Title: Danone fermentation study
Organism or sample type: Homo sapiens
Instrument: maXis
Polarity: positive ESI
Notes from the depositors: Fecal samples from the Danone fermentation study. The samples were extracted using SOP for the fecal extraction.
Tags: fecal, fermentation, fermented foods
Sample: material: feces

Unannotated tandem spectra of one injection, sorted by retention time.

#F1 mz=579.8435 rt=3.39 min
89.0608:84 189.1069:30 210.1139:64 230.1413:30 263.1185:38 263.1461:34 267.1500:33 268.0776:39 286.0852:33 337.1027:70 363.2289:31 365.1302:31 367.1391:48 415.0753:41 571.3165:51 571.8295:100 572.3267:44 577.3746:31

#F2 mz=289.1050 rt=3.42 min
113.0599:11 115.9809:17 121.0635:11 130.9696:12 135.0746:13 137.0997:20 141.0542:17 144.9908:14 165.0922:16 201.0993:13 231.0629:100 265.0953:14 270.1118:23 278.0903:27 287.1163:13

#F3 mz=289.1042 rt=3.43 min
99.0738:5 113.0984:4 116.9684:4 118.9777:4 119.9722:4 150.0630:5 174.9600:5 178.0799:4 178.9948:4 184.0639:4 209.0619:5 209.1029:6 216.0949:5 217.1576:4 220.9352:4 235.1703:5 256.9452:8 289.1020:100

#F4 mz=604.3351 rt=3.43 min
86.9633:2 89.0571:4 133.0844:8 144.0723:3 166.0871:4 177.1094:5 249.1169:3 256.0468:3 289.1025:12 290.0474:3 337.1025:6 593.3476:7 593.8633:7 597.1588:3 601.3232:7 601.8594:11 602.3597:11 604.3343:100

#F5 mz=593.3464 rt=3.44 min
89.0602:40 107.0475:25 133.0495:27 133.0825:36 177.1089:43 189.1277:19 210.1181:47 221.1374:28 232.1283:24 283.1654:24 307.1672:56 343.1635:100 344.1686:31 349.1763:30 361.1761:25 365.1273:21 373.1774:24 591.3109:59

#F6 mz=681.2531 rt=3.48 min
128.0622:4 179.0768:5 202.0417:5 256.0720:4 335.1810:6 337.0164:4 337.0664:7 337.1074:50 338.1167:12 339.0913:4 365.1375:100 366.1080:4 366.1426:12 367.1379:9 473.1194:5 521.5063:5 679.2355:7 681.2540:44

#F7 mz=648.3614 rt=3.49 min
89.0600:5 149.0564:4 337.1032:100 338.1026:11 645.3597:4 645.8840:6 646.3972:4 648.3647:37

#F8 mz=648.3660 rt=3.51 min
337.1041:100 338.1078:9 645.8868:6 646.3835:7 648.3636:24

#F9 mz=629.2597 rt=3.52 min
105.0367:13 107.0433:9 114.9683:10 125.0607:9 133.9727:11 147.0807:9 151.0381:100 157.1069:9 159.0800:10 313.0887:38 317.1400:11 337.1038:20 346.1565:10 349.9733:11 521.1245:10 568.9330:10 626.3512:17 626.8383:10

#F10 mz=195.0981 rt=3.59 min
77.0341:8 101.0152:6 105.0340:7 107.0690:4 135.0404:10 148.0406:9 155.0359:8 161.9953:4 167.1433:7 174.9636:10 184.0705:7 193.0832:4 195.0989:100

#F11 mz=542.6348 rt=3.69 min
144.0779:19 166.0907:11 197.0871:12 210.1141:11 225.1017:11 232.1280:19 233.0825:16 272.0511:10 337.0968:23 498.4969:100 507.4996:16 507.9996:17 526.5125:11 533.4941:12 540.6280:31 540.8719:11 540.9684:10 542.6312:28

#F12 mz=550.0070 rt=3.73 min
89.0537:5 123.0444:4 124.0825:5 133.9703:4 155.0993:6 177.1136:9 181.0458:13 233.0751:9 234.0852:7 246.9207:4 336.9980:4 337.1033:100 338.1061:19 365.9928:4 375.1196:4 436.9759:4 527.9880:4 537.9937:7
